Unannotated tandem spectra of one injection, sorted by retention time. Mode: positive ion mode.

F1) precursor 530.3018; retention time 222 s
# Mass Abund
70.067 7
86.097 4
120.082 9
127.087 32
155.083 55
156.086 4
183.152 4
186.125 7
229.156 100
230.159 13
284.130 15
302.151 6

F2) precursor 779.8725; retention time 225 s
# Mass Abund
70.066 7
120.080 18
136.075 27
157.097 14
166.086 13
183.149 10
185.091 27
211.143 8
233.164 45
234.167 5
235.143 28
236.147 5
245.185 9
253.117 22
261.159 44
262.162 5
263.138 13
268.165 7
332.159 7
350.170 100
351.174 22
360.191 4
369.212 9
386.238 4
392.253 24
421.206 9
479.260 4
497.271 15
498.273 4
632.339 5
660.335 9
761.381 4

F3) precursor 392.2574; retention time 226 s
# Mass Abund
86.098 18
120.082 100
121.085 10
233.166 21
245.187 6

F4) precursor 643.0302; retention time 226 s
# Mass Abund
86.098 19
101.072 14
127.087 9
136.077 100
137.079 9
155.082 30
159.093 11
175.120 18
181.099 11
183.150 28
185.166 7
186.089 8
211.145 22
213.159 8
233.166 10
240.172 16
249.161 59
250.163 12
256.144 7
266.116 17
268.167 22
277.156 15
284.142 8
286.189 8
292.129 11
310.215 11
339.241 10
351.205 33
367.238 8
368.233 8
379.200 12
399.169 9
464.755 19
465.258 10
478.267 9
530.343 21

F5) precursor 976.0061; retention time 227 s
# Mass Abund
86.098 5
120.081 24
233.166 94
234.170 13
245.187 23
261.161 100
262.165 16
350.172 4
392.257 62
393.260 17
497.276 4
876.415 4

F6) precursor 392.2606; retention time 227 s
# Mass Abund
86.098 18
120.083 100
121.086 10
233.168 18
245.190 6

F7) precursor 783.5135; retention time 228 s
# Mass Abund
86.099 8
120.083 28
136.077 11
185.095 7
233.168 100
234.171 12
235.147 4
245.190 22
253.121 5
261.163 74
262.167 15
318.132 5
350.176 16
392.261 30
393.264 7
527.289 5

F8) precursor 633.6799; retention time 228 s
# Mass Abund
70.067 25
86.099 85
110.075 25
120.083 78
129.104 100
130.067 64
136.079 87
159.095 100
173.128 26
188.075 49
197.133 24
205.101 26
233.169 67
242.159 26
244.113 24
261.164 37
301.133 26
315.151 31
316.138 40
329.686 92
330.188 45
333.157 25
355.706 26
359.244 39
374.175 25
413.190 22
439.198 23
541.278 35
541.774 26
545.281 24
557.302 25
557.806 26
561.306 70
562.315 31
564.286 37
564.786 24

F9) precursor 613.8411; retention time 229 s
# Mass Abund
70.067 5
86.098 6
110.072 6
120.082 9
136.077 30
155.083 17
156.079 39
173.131 85
174.134 9
183.152 11
201.126 100
202.129 10
217.136 24
233.132 5
235.148 11
245.131 14
252.137 12
255.174 4
261.127 5
269.165 5
300.195 36
301.201 6
337.228 31
338.233 6
365.223 24
366.221 20
382.714 8
423.241 19
464.249 6
520.295 80
521.297 24
522.302 4

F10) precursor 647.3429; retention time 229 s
# Mass Abund
70.068 19
84.047 36
84.082 37
86.098 49
101.073 23
102.056 26
110.072 17
120.084 24
129.068 18
129.103 89
130.068 18
132.104 37
136.078 100
159.093 98
170.062 20
183.152 15
197.130 32
204.114 20
215.142 14
226.120 14
240.103 21
240.136 23
242.153 56
243.138 79
249.163 18
258.150 18
276.139 22
277.123 18
294.150 13
315.150 23
354.167 14
373.179 45
444.249 22
472.252 25
637.833 17
638.330 21

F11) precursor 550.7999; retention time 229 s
# Mass Abund
70.067 15
86.098 7
110.073 7
120.082 9
129.104 7
133.062 9
136.077 45
137.080 5
155.083 33
156.081 4
183.152 24
213.090 19
217.136 26
230.117 100
231.121 16
235.146 18
236.149 4
240.173 9
241.124 5
245.132 19
252.137 21
263.142 13
268.170 5
337.228 47
338.232 8
360.197 4
365.224 28
366.226 7
399.208 14
400.213 5
484.301 5

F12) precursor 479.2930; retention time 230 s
# Mass Abund
70.066 5
84.084 12
86.099 43
87.101 6
103.055 5
110.073 6
120.082 100
121.087 11
129.104 31
130.066 4
132.103 9
136.079 9
141.104 4
155.121 5
159.094 6
162.027 4
173.131 35
176.108 5
179.052 9
189.104 5
201.125 10
207.115 29
208.118 6
212.147 5
217.098 11
219.153 5
226.159 9
235.111 22
245.190 15
302.187 5
308.098 6
330.180 5

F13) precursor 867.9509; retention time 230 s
# Mass Abund
120.083 18
129.103 22
136.077 27
159.094 35
188.072 13
202.086 15
205.101 18
213.165 12
217.135 40
226.121 13
243.136 10
244.132 31
245.132 27
292.131 11
302.116 17
312.230 14
314.154 16
319.146 31
332.165 14
389.150 15
406.178 21
440.253 12
446.209 17
447.196 24
515.357 15
543.305 14
633.274 14
650.303 100
651.306 39
687.403 16
786.474 30
787.474 14
859.444 16
859.943 13
860.443 10
867.954 19

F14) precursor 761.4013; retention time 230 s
# Mass Abund
120.082 39
159.114 35
187.109 24
212.142 24
226.121 25
231.173 21
269.109 41
278.152 20
295.143 43
296.162 26
313.154 19
323.175 62
363.181 23
380.176 51
380.677 20
392.197 100
393.198 23
395.233 25
397.170 44
410.208 46
471.247 24
485.245 53
485.747 29
526.276 23
533.773 23
632.823 23
640.373 49
673.348 48
673.852 20
674.351 21
682.358 48
682.858 36
747.877 49
748.379 39
748.880 25
759.343 28

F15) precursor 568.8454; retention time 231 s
# Mass Abund
70.067 6
72.083 8
84.046 10
84.082 13
86.098 14
101.072 18
120.082 19
129.103 31
132.102 10
136.077 100
137.080 8
181.135 7
183.151 28
197.166 10
211.146 22
231.172 12
235.146 14
247.110 6
247.148 7
263.142 7
264.138 13
274.158 6
292.133 7
292.169 7
339.206 55
340.210 11
372.232 12
377.257 9
387.245 16
405.255 51
406.256 15
474.275 6
502.279 18
502.307 19
503.311 8
525.263 7

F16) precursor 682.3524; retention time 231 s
# Mass Abund
120.082 13
136.077 19
213.125 49
214.128 6
241.121 57
242.124 7
243.136 13
257.152 20
275.163 16
283.147 18
311.143 7
372.217 100
373.220 21
535.281 5

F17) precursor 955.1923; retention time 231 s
# Mass Abund
86.098 26
120.082 17
129.103 28
136.077 24
147.078 40
200.141 19
228.136 57
229.095 19
233.130 42
243.112 53
260.163 34
261.125 42
340.129 17
342.181 43
357.155 32
359.207 40
390.182 35
424.190 29
453.217 16
470.241 52
487.197 17
495.230 20
504.225 31
572.287 17
583.259 18
589.314 15
600.286 34
617.311 58
618.313 20
623.325 20
713.370 24
730.394 37
937.029 28
937.528 35
938.029 20
955.191 100

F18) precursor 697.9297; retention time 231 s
# Mass Abund
70.068 7
72.081 9
86.098 16
117.103 18
120.082 11
129.103 15
136.077 100
137.080 9
155.084 15
175.121 12
181.100 12
183.150 15
200.140 14
211.110 16
211.146 11
226.121 10
228.136 78
229.139 7
240.176 8
249.163 56
250.165 10
266.118 7
268.168 10
270.185 9
277.157 32
284.144 8
292.133 15
341.221 10
351.210 11
378.173 11
398.245 10
440.223 7
464.757 12
465.259 7
530.344 14
645.374 14

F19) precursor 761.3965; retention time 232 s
# Mass Abund
120.081 34
159.113 36
187.109 21
212.140 22
226.119 25
231.171 20
269.108 42
278.151 20
295.142 39
296.162 24
323.173 59
363.179 24
380.173 54
380.675 21
392.195 100
393.197 23
395.231 26
397.167 42
410.205 51
485.243 51
485.743 28
526.273 25
533.769 25
623.814 24
632.819 26
640.370 49
673.345 51
673.849 21
674.348 20
682.354 49
682.854 40
683.357 21
747.875 51
748.375 45
748.876 28
759.340 30

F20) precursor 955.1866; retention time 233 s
# Mass Abund
86.098 36
120.082 45
129.101 25
136.076 43
147.078 27
191.118 29
200.140 14
219.113 76
228.134 34
233.130 19
243.110 40
245.187 100
246.189 18
260.162 16
261.124 29
312.156 13
329.151 18
332.199 72
333.201 19
342.181 27
357.153 23
359.205 23
390.175 19
424.190 19
428.148 14
463.293 68
464.296 22
470.237 31
504.218 13
617.308 32
618.311 16
623.319 15
730.389 14
923.417 22
937.518 19
955.186 38

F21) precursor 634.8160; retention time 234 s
# Mass Abund
70.066 7
86.096 6
120.080 4
136.075 9
228.133 8
229.092 6
233.127 11
243.108 9
261.122 6
279.132 100
280.135 17
340.124 5
342.175 7
357.150 11
359.201 7
390.176 6
470.234 9
487.192 4
504.219 8
600.277 6
617.302 10

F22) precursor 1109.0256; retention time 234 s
# Mass Abund
86.097 4
183.148 13
184.107 5
205.096 5
211.143 20
212.102 33
213.105 4
309.154 5
316.148 8
318.180 7
394.243 4
413.201 6
415.232 78
416.235 20
422.238 11
527.244 10
546.272 9
624.296 5
737.380 9
845.406 13
845.909 10
846.409 6
848.911 4
942.446 4
950.954 46
951.456 42
951.957 25
952.458 12
952.959 4
1006.482 6
1006.982 5
1007.489 7
1007.993 5
1100.016 4
1100.516 4
1109.026 100

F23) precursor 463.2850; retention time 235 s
# Mass Abund
86.096 23
120.079 100
121.082 9
191.115 84
192.118 11
219.109 32
220.112 5
233.161 10
245.182 18

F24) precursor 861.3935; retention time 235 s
# Mass Abund
120.079 4
136.073 18
157.094 11
166.084 5
183.146 5
185.089 23
253.114 17
268.161 5
299.134 40
300.138 7
327.129 51
328.132 11
332.156 5
350.166 100
351.169 21
369.208 6
421.202 9
426.196 16
427.200 4
497.264 9
660.325 7

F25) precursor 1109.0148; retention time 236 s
# Mass Abund
86.096 4
183.146 13
184.105 5
205.094 4
211.141 20
212.099 32
309.151 6
316.145 9
318.177 7
394.239 4
413.197 6
415.228 78
416.231 20
422.234 10
527.238 10
546.266 9
624.289 6
737.371 8
845.398 13
845.899 10
846.399 6
848.901 4
849.402 4
942.435 4
950.943 47
951.445 44
951.946 26
952.448 12
952.948 4
1006.470 6
1006.971 5
1007.477 7
1007.983 5
1100.003 4
1100.506 4
1109.015 100

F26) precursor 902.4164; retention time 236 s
# Mass Abund
120.079 14
136.074 6
199.104 7
207.110 10
227.099 21
235.104 37
236.108 5
243.130 5
261.138 4
283.140 7
337.150 4
358.192 100
359.195 20
382.171 47
383.174 12
517.237 7
521.253 19
522.256 6
545.231 8
902.416 11

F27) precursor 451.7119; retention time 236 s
# Mass Abund
70.065 8
86.096 8
120.079 41
121.083 6
132.100 15
136.073 100
137.077 7
169.095 7
197.124 5
199.105 15
207.109 45
208.112 6
227.099 11
235.104 34
236.106 6
243.130 10
283.139 12
311.134 4
358.191 7
382.169 8

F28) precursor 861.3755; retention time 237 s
# Mass Abund
70.064 4
120.076 5
136.071 21
157.091 11
166.080 6
183.143 6
185.085 25
211.136 4
253.109 18
268.156 6
299.128 43
300.132 8
327.122 52
328.126 11
332.149 5
350.159 100
351.162 20
369.200 6
421.193 9
426.187 16
427.191 4
497.254 10
660.312 7

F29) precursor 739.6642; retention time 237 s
# Mass Abund
70.064 7
86.094 13
104.050 4
129.098 5
146.055 12
159.086 17
167.076 8
175.065 5
183.143 34
184.101 12
184.147 4
188.064 100
189.067 14
203.059 13
205.090 43
206.093 7
211.136 20
212.095 50
213.098 7
309.144 9
316.139 9
318.170 12
394.233 5
413.189 5
415.219 21
416.222 5
422.224 10
527.228 5
669.298 5
678.301 5

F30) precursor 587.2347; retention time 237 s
# Mass Abund
119.045 4
120.077 6
136.071 100
137.074 10
183.143 7
235.136 5
299.129 30
300.131 7
327.123 9
399.665 6
400.162 4
435.654 5
457.664 6

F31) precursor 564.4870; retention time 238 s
# Mass Abund
70.064 30
86.094 43
102.053 7
120.077 19
125.065 7
129.096 22
130.061 9
132.076 9
136.070 9
144.074 8
146.055 14
157.055 22
159.086 44
167.075 31
175.065 17
183.142 40
184.101 38
184.146 7
188.064 67
189.065 11
195.071 7
201.116 17
203.059 25
205.091 22
211.136 10
212.095 100
213.101 10
229.147 8
288.144 9
291.124 8
300.107 7
316.137 24
413.191 17
509.187 6
511.203 7
527.228 25

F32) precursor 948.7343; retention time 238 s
# Mass Abund
86.093 21
120.077 38
129.098 36
136.070 100
147.070 27
181.090 27
227.095 26
229.086 16
233.120 45
243.125 21
260.151 27
261.113 51
292.119 53
357.136 23
358.184 66
359.191 17
381.235 18
420.174 22
424.170 31
521.239 18
578.306 20
635.330 19
699.354 35
699.859 25
700.355 17
764.376 16
772.883 24
773.385 21
815.412 24
829.424 16
829.926 18
928.490 31
929.498 17
936.992 16
937.485 28
937.982 20

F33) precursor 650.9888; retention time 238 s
# Mass Abund
70.063 7
120.075 100
121.079 10
129.096 14
141.095 15
169.089 20
186.115 8
199.099 17
217.123 34
218.126 5
219.139 86
220.142 13
227.092 38
228.095 4
240.123 6
243.123 5
244.081 5
245.117 16
247.132 42
248.136 7
316.151 6
318.167 6
326.156 20
333.178 4
374.154 6
445.225 5
462.214 4
473.217 5
544.936 4
545.269 4

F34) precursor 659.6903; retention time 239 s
# Mass Abund
84.042 10
86.093 18
101.067 22
129.096 93
130.059 34
132.096 11
159.084 100
160.087 13
183.104 10
187.078 11
200.130 32
204.103 10
231.159 24
240.123 8
242.138 12
270.112 8
298.105 22
315.130 18
425.729 14
439.725 53
440.228 26
440.728 9
496.265 31
496.767 17
539.288 30
539.790 16
540.290 9
552.805 9
553.307 8
595.827 31
596.328 22
596.829 9
616.832 13
617.332 9
652.366 20
652.867 15

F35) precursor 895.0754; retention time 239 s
# Mass Abund
120.075 18
159.105 14
187.099 15
212.129 14
226.108 16
231.159 11
278.137 10
295.127 16
295.162 11
296.147 15
313.135 12
323.157 44
367.218 11
382.191 10
392.175 65
393.178 14
395.210 24
410.185 39
481.255 9
491.238 30
509.248 13
526.246 24
543.290 16
572.218 10
580.729 17
581.231 11
640.337 100
641.340 32
673.307 18
685.793 23
686.295 17
798.299 11
874.388 11
882.893 18
883.397 20
883.897 11

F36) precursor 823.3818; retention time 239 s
# Mass Abund
120.075 66
136.069 19
159.105 32
187.100 25
212.129 20
217.123 24
219.139 50
226.109 25
231.160 23
245.117 23
247.133 36
295.126 39
296.145 24
313.133 20
323.157 56
392.175 100
393.177 26
395.209 30
410.183 54
455.164 25
473.190 38
473.691 20
491.237 24
526.246 26
578.251 41
578.754 26
583.220 23
640.338 69
641.340 26
673.307 22
725.822 22
775.354 35
775.855 30
776.358 20
816.895 20
817.397 18

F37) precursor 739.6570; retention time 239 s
# Mass Abund
70.064 23
86.093 20
104.047 9
120.077 18
129.097 26
146.052 15
159.083 28
167.075 23
181.087 14
183.141 32
185.085 17
188.062 89
189.063 12
197.120 13
203.057 8
205.086 35
206.089 9
211.131 23
212.093 35
213.098 10
217.069 10
217.122 24
226.108 13
226.144 28
227.093 9
233.085 29
245.117 22
263.127 100
264.129 15
316.140 7
318.164 9
326.157 9
415.219 24
489.212 8
611.287 8
714.347 12

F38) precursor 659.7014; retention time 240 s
# Mass Abund
84.043 10
86.095 16
101.068 22
129.098 93
130.062 35
132.078 9
132.098 9
159.087 100
160.090 12
183.108 11
187.081 9
200.134 36
204.108 11
231.164 25
240.127 9
242.142 10
287.142 8
298.110 19
315.136 22
384.218 8
425.735 12
439.734 46
440.234 24
496.276 28
496.775 20
539.297 27
539.796 18
540.296 11
552.813 10
595.836 31
596.340 19
616.842 14
617.344 11
652.375 14
652.878 14
653.376 9

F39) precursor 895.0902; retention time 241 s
# Mass Abund
120.077 15
159.107 12
187.101 14
212.133 13
226.112 15
231.164 13
278.141 10
295.132 18
295.168 9
296.150 13
313.141 13
323.162 46
367.222 10
382.198 10
392.182 65
393.183 14
395.217 22
410.192 40
411.194 10
491.247 28
492.249 9
509.258 12
526.255 22
543.298 17
580.739 15
581.240 11
640.348 100
641.351 36
673.319 15
685.805 20
686.304 17
798.312 14
874.401 10
882.910 18
883.413 19
883.911 10

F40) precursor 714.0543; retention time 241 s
# Mass Abund
84.043 9
86.095 13
101.068 18
129.098 100
130.061 32
130.101 8
132.078 10
132.097 9
136.072 23
159.087 99
160.090 13
187.081 11
200.133 33
204.107 13
207.107 12
231.163 24
235.101 8
242.143 10
270.116 8
287.142 8
298.109 24
315.136 27
363.191 13
439.732 14
443.190 8
496.274 9
503.780 10
556.799 11
560.319 7
616.854 7
620.825 47
621.327 35
621.828 15
677.365 49
677.867 36
678.369 16

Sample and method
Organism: Mus musculus
Instrument: impact
Run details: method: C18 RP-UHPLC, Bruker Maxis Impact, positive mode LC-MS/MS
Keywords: GNPS, Metabolomics, mus musculus
Accession: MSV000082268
